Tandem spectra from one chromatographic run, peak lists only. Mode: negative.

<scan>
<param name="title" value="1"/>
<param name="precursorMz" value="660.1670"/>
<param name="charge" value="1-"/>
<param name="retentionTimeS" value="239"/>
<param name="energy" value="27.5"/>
<mzs>50.008 91.976 98.006 270.900 480.502 511.159 526.182 570.175 602.164 610.881</mzs>
<intensities>7 66 7 8 11 14 28 35 100 8</intensities>
</scan>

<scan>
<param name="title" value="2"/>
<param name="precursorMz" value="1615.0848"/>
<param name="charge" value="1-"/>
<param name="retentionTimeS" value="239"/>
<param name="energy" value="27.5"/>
<mzs>224.070 283.264 508.341 568.363</mzs>
<intensities>4 64 100 1</intensities>
</scan>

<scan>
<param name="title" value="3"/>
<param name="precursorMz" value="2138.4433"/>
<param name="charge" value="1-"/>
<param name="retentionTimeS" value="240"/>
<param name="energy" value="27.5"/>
<mzs>224.070 242.081 283.264 284.267 508.341 509.345 568.361</mzs>
<intensities>5 1 58 4 100 12 2</intensities>
</scan>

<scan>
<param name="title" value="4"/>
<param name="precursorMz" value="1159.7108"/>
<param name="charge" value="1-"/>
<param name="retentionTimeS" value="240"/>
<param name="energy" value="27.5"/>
<mzs>81.000 84.877 91.974 91.980 112.987 283.264 508.342 548.665 650.595 977.589</mzs>
<intensities>2 2 15 3 100 14 15 2 2 2</intensities>
</scan>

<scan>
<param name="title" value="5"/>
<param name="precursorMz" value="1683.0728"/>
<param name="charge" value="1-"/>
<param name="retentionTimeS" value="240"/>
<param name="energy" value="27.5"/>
<mzs>190.861 199.695 283.264 416.887 454.264 500.827 508.342 717.995 723.385 1040.741</mzs>
<intensities>8 9 57 12 10 11 100 15 13 14</intensities>
</scan>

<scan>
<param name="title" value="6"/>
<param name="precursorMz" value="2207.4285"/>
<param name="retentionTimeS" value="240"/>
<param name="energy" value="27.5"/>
<mzs>283.265 283.294 284.268 383.667 386.718 493.654 508.342 509.345 1575.320 2160.127</mzs>
<intensities>58 6 6 4 5 4 100 12 6 6</intensities>
</scan>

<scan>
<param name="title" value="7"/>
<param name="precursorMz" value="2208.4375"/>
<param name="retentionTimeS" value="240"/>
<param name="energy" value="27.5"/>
<mzs>283.264 284.268 358.070 372.007 508.341 509.346 531.873 553.719 588.206 1510.184</mzs>
<intensities>65 12 6 5 100 32 7 6 6 8</intensities>
</scan>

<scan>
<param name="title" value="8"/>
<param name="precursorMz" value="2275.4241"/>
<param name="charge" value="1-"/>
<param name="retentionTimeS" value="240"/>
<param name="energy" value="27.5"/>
<mzs>164.109 179.100 225.373 283.265 352.189 495.678 508.338 1671.179</mzs>
<intensities>19 22 26 75 30 34 100 38</intensities>
</scan>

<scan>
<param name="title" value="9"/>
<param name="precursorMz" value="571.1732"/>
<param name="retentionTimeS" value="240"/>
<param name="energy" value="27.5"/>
<mzs>91.974 224.069 225.073 283.264 284.268 285.271 286.273 509.343 510.346 511.350</mzs>
<intensities>6 10 7 45 100 64 38 9 18 54</intensities>
</scan>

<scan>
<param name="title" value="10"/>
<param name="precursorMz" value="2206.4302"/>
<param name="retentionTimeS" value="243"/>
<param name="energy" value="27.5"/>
<mzs>283.265 448.320 508.339 519.852 618.584 673.964 713.455 732.714 1493.916 1812.576</mzs>
<intensities>48 13 100 14 14 16 16 15 19 16</intensities>
</scan>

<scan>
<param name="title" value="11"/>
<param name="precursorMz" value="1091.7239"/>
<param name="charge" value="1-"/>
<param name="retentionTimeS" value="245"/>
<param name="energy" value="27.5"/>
<mzs>78.959 91.972 224.070 242.080 283.264 508.341</mzs>
<intensities>1 1 7 3 90 100</intensities>
</scan>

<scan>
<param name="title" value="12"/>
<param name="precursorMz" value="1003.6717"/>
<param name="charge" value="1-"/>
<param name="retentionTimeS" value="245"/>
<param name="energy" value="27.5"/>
<mzs>91.971 91.977 125.903 196.039 214.050 283.264 327.939 406.661 480.310 515.771</mzs>
<intensities>2 3 2 7 2 100 2 2 41 2</intensities>
</scan>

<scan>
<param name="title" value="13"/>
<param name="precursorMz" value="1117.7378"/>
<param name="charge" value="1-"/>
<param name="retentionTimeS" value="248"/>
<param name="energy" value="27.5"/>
<mzs>91.975 247.789 283.265 296.037 309.279 534.359 990.390</mzs>
<intensities>100 22 39 16 43 35 21</intensities>
</scan>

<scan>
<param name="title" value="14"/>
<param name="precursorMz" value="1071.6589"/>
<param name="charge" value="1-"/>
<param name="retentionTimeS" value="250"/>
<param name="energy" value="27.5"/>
<mzs>78.960 91.973 91.978 196.041 217.067 283.265 480.308 532.959 542.866 983.367</mzs>
<intensities>14 18 23 15 14 81 100 16 16 17</intensities>
</scan>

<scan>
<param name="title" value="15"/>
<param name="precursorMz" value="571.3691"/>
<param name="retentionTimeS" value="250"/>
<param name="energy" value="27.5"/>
<mzs>91.975 283.265 284.268 285.270 286.276 511.350</mzs>
<intensities>90 55 100 75 47 59</intensities>
</scan>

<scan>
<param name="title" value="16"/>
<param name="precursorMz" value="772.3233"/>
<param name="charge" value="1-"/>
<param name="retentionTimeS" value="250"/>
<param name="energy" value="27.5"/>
<mzs>74.952 77.978 91.973 91.979 112.987 431.844 568.453 646.777 727.492</mzs>
<intensities>21 24 100 42 76 26 26 27 27</intensities>
</scan>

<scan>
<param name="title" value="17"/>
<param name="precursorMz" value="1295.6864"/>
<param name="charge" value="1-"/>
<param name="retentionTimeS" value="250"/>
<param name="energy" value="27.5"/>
<mzs>91.976 112.987 180.974 264.704 323.325 911.370</mzs>
<intensities>25 100 17 9 10 11</intensities>
</scan>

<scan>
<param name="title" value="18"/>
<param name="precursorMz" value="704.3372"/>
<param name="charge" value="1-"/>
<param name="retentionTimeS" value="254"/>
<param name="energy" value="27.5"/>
<mzs>91.973 91.979 112.987 443.417</mzs>
<intensities>100 67 60 41</intensities>
</scan>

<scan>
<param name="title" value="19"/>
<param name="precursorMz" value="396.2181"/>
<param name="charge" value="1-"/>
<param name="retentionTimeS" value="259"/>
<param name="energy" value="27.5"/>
<mzs>70.951 91.977 122.880 146.179 265.800 316.718 336.659 396.218</mzs>
<intensities>2 4 2 2 2 3 2 100</intensities>
</scan>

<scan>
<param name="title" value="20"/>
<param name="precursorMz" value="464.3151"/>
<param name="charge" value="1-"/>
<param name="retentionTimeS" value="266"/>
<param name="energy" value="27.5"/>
<mzs>78.959 85.052 91.973 91.978 96.961 140.013 196.039 267.267 403.264 464.315</mzs>
<intensities>14 3 5 5 3 16 40 14 6 100</intensities>
</scan>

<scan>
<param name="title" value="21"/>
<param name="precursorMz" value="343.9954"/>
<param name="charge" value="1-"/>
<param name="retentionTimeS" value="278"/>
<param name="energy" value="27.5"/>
<mzs>91.976 103.921 104.929 139.819 142.951 195.014 227.983 256.015 300.006 343.996</mzs>
<intensities>29 22 20 16 16 15 18 66 100 58</intensities>
</scan>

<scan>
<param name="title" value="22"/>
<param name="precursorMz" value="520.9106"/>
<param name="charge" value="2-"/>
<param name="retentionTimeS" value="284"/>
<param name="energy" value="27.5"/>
<mzs>91.973 91.978 115.638 151.876 176.790 222.782 569.916 736.618 868.930 958.029</mzs>
<intensities>100 95 59 59 56 56 59 56 60 63</intensities>
</scan>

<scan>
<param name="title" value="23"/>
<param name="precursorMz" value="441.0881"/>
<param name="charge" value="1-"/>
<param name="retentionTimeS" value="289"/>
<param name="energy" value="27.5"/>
<mzs>66.081 74.890 80.106 91.975 165.184 441.087</mzs>
<intensities>4 3 4 12 3 100</intensities>
</scan>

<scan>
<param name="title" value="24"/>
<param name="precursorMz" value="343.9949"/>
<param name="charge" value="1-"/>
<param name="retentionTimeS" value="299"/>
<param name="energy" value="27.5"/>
<mzs>91.973 91.978 103.922 104.929 158.964 227.985 246.000 256.015 300.005 343.995</mzs>
<intensities>18 10 14 9 16 13 11 31 100 50</intensities>
</scan>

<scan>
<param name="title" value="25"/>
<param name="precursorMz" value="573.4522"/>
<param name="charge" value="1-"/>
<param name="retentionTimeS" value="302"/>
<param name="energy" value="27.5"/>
<mzs>91.973 91.978 245.768 250.006 419.127 476.502 493.417 573.454</mzs>
<intensities>19 17 11 11 10 10 10 100</intensities>
</scan>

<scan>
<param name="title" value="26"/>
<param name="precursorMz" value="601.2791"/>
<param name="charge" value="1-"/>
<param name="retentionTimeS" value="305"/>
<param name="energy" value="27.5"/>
<mzs>84.995 91.974 96.961 137.942 311.860 398.207 465.304 533.295</mzs>
<intensities>3 9 4 3 3 3 100 6</intensities>
</scan>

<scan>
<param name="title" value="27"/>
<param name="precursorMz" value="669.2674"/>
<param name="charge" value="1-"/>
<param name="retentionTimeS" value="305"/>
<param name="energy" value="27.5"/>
<mzs>91.976 161.917 170.983 383.275 430.402 439.312 465.304 533.294 602.540 632.154</mzs>
<intensities>11 3 3 3 4 3 100 7 3 4</intensities>
</scan>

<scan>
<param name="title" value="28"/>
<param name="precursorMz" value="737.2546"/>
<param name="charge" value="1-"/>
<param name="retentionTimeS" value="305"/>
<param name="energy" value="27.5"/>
<mzs>83.999 91.973 91.978 109.910 229.972 465.305 533.291 557.120 612.977</mzs>
<intensities>2 4 5 3 3 100 16 3 3</intensities>
</scan>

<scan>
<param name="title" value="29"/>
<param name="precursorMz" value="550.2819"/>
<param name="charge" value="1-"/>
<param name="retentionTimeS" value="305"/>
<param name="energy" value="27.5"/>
<mzs>61.067 61.988 91.974 96.961 174.126 195.206 465.237 465.304 465.373 550.283</mzs>
<intensities>2 2 6 8 2 2 3 100 3 24</intensities>
</scan>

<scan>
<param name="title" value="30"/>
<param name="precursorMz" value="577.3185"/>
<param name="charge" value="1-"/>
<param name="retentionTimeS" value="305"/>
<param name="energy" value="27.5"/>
<mzs>60.955 79.046 91.976 96.961 142.076 188.152 253.984 465.304 577.321</mzs>
<intensities>3 3 9 8 3 3 3 100 5</intensities>
</scan>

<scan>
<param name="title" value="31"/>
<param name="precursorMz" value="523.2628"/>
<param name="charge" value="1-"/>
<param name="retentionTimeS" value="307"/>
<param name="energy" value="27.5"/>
<mzs>91.972 91.978 96.961 160.845 179.080 179.783 211.041 380.824 465.305 523.263</mzs>
<intensities>7 13 5 3 3 3 4 4 100 13</intensities>
</scan>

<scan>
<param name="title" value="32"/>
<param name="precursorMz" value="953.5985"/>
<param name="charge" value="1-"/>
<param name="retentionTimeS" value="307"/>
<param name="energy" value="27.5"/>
<mzs>91.976 241.284 465.304 660.546 953.600</mzs>
<intensities>32 10 100 9 41</intensities>
</scan>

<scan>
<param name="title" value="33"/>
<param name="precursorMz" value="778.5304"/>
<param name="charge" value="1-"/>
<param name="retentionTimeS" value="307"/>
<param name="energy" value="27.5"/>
<mzs>75.048 91.975 128.937 259.973 358.194 388.746 397.734 467.757 778.531</mzs>
<intensities>8 39 10 9 12 14 10 10 100</intensities>
</scan>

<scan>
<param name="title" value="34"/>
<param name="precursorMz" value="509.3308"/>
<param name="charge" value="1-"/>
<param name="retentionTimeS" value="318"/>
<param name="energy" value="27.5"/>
<mzs>72.066 79.958 80.966 91.976 244.002 284.268 509.329</mzs>
<intensities>10 14 44 30 13 16 100</intensities>
</scan>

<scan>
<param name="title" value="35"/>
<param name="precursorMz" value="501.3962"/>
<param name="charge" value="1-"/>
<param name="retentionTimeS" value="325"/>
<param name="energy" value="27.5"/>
<mzs>91.973 91.978 124.971 144.884 431.735 457.405 483.386 501.395</mzs>
<intensities>9 7 5 5 6 14 18 100</intensities>
</scan>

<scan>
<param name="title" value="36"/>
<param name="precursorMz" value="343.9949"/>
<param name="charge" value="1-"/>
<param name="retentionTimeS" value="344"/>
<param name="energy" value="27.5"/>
<mzs>84.923 91.977 103.922 158.964 245.995 256.015 300.004 343.996</mzs>
<intensities>14 18 36 22 28 33 100 77</intensities>
</scan>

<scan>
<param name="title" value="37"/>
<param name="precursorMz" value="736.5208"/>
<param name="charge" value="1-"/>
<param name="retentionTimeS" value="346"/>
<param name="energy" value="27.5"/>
<mzs>91.975 261.902 552.078 731.679 736.520</mzs>
<intensities>6 1 1 2 100</intensities>
</scan>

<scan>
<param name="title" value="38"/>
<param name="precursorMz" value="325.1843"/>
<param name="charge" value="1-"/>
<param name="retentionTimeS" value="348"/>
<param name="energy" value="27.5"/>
<mzs>91.975 113.109 183.014 284.684 308.134 325.184</mzs>
<intensities>2 2 2 1 1 100</intensities>
</scan>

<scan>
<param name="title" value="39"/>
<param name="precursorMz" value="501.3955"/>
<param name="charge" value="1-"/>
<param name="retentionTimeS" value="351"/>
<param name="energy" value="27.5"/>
<mzs>91.973 91.978 483.391 501.395</mzs>
<intensities>12 9 11 100</intensities>
</scan>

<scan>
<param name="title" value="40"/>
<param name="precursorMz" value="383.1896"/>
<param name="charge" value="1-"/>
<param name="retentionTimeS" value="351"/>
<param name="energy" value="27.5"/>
<mzs>91.974 91.979 99.927 100.935 115.922 116.930 339.199 353.179 371.190 383.190</mzs>
<intensities>3 2 23 5 14 55 3 4 8 100</intensities>
</scan>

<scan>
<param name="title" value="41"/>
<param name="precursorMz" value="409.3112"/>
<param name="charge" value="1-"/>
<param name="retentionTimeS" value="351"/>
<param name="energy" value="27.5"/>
<mzs>52.062 60.952 91.976 116.151 233.885 347.305 380.778 409.311</mzs>
<intensities>1 1 2 1 1 1 1 100</intensities>
</scan>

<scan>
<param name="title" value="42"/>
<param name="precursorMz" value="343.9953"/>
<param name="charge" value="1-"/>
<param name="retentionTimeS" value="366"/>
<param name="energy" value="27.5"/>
<mzs>91.974 104.929 120.132 132.118 217.812 227.986 256.015 300.005 343.996</mzs>
<intensities>25 22 17 16 17 27 44 100 52</intensities>
</scan>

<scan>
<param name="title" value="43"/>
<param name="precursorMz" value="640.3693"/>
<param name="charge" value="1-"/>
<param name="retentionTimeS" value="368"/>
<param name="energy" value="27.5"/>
<mzs>79.958 91.975 97.958 210.995 250.011 460.738 560.409 640.368</mzs>
<intensities>100 8 2 11 2 3 4 11</intensities>
</scan>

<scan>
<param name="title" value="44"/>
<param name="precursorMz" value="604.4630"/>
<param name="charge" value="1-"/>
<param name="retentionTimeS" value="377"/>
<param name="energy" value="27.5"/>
<mzs>73.937 78.021 91.977 101.975 222.798 350.238 604.462</mzs>
<intensities>3 3 7 3 3 7 100</intensities>
</scan>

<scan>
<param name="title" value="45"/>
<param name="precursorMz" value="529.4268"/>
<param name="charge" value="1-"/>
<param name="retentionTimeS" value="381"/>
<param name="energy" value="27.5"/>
<mzs>91.975 97.062 332.081 444.278 495.713 511.417 529.426</mzs>
<intensities>22 5 7 8 8 20 100</intensities>
</scan>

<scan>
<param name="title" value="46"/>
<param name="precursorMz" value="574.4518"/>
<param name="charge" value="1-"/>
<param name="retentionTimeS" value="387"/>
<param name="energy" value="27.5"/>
<mzs>56.071 73.932 91.973 91.978 283.166 548.984 574.452</mzs>
<intensities>1 1 1 1 1 1 100</intensities>
</scan>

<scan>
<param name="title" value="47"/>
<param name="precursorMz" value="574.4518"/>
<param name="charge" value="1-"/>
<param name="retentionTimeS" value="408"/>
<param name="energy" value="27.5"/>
<mzs>61.907 91.973 203.102 556.449 574.451</mzs>
<intensities>3 15 5 5 100</intensities>
</scan>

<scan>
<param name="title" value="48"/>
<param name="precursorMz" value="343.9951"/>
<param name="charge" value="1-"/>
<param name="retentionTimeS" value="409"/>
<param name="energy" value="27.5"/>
<mzs>65.910 91.976 208.772 213.212 256.016 300.006 343.995</mzs>
<intensities>21 45 22 21 50 100 67</intensities>
</scan>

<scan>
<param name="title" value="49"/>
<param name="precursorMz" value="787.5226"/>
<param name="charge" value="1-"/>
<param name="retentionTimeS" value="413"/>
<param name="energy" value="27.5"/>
<mzs>91.976 112.987 238.188 362.750 386.026 431.471 485.425 659.514 781.269</mzs>
<intensities>23 100 7 8 8 8 8 9 8</intensities>
</scan>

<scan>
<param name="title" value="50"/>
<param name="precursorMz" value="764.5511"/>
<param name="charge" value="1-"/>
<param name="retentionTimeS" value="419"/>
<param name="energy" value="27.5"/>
<mzs>91.978 102.023 113.979 235.883 277.217 279.234 303.235 467.661 713.611 764.550</mzs>
<intensities>11 5 5 4 5 7 7 4 5 100</intensities>
</scan>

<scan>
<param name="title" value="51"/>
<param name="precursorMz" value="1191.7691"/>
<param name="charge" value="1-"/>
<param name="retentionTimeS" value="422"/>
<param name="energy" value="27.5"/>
<mzs>91.977 221.156 277.180 389.236 533.274 607.401 751.444 914.594 915.593 969.598</mzs>
<intensities>100 62 59 39 30 37 50 33 55 71</intensities>
</scan>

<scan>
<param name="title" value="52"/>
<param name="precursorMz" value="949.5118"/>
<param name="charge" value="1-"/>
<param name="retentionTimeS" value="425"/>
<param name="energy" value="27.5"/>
<mzs>65.986 70.057 91.973 112.987 239.061 329.660 631.086 865.973</mzs>
<intensities>6 6 23 100 8 8 9 8</intensities>
</scan>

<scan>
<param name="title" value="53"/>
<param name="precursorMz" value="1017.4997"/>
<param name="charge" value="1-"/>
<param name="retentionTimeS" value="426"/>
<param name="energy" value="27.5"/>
<mzs>91.974 91.979 112.987 128.881 180.974 248.960 342.948 361.933 386.379 713.571</mzs>
<intensities>21 14 100 7 17 13 9 7 8 8</intensities>
</scan>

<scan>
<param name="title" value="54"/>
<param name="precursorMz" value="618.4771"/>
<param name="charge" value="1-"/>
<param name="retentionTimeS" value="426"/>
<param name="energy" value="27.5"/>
<mzs>88.023 91.973 91.978 138.004 199.781 226.863 346.246 364.256 409.174 618.477</mzs>
<intensities>6 12 12 6 6 6 6 7 6 100</intensities>
</scan>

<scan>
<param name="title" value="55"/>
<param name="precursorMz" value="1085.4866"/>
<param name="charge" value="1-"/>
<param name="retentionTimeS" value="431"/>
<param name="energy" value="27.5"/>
<mzs>91.975 112.987 146.035 180.974 248.960 449.374 769.841 798.156</mzs>
<intensities>12 100 8 9 18 8 9 8</intensities>
</scan>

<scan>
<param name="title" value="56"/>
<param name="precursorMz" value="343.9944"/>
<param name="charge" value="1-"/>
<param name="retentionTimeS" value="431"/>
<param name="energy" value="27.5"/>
<mzs>91.974 103.921 157.185 256.015 300.006 313.126 343.995</mzs>
<intensities>54 36 33 62 100 30 100</intensities>
</scan>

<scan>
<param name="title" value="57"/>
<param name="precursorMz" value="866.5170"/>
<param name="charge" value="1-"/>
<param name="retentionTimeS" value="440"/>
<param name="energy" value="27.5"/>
<mzs>91.975 95.960 112.987 128.152 148.983 233.090 267.735 404.778 431.217 544.867</mzs>
<intensities>89 16 100 17 18 18 20 22 20 26</intensities>
</scan>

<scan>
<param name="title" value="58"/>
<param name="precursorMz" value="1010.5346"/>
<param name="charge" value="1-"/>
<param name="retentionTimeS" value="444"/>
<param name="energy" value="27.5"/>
<mzs>91.971 91.976 112.987 180.973 423.193 438.820 461.108 469.558 493.228 659.375</mzs>
<intensities>6 22 100 5 5 5 5 5 5 6</intensities>
</scan>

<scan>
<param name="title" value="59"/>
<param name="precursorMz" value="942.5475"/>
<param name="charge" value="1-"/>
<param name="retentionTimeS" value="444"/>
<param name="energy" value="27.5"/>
<mzs>76.064 91.974 112.987 216.099 264.050 303.231 509.078 779.358</mzs>
<intensities>3 12 100 3 3 4 3 3</intensities>
</scan>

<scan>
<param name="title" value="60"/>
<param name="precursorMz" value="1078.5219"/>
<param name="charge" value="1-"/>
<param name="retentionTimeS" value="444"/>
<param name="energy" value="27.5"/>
<mzs>91.972 91.977 112.987 180.975 186.106 562.657</mzs>
<intensities>5 8 100 8 4 5</intensities>
</scan>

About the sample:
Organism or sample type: Mus musculus
Acquired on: Thermo Q Exactive Orbitrap
Medium: high-fat diet
Treatment: vehicle
Material: blood plasma
Sample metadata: chromatography: Reversed phase; Thermo Acclaim C30 (150 x 2.1mm,3um); diet: HFD; sample source: Plasma
Project: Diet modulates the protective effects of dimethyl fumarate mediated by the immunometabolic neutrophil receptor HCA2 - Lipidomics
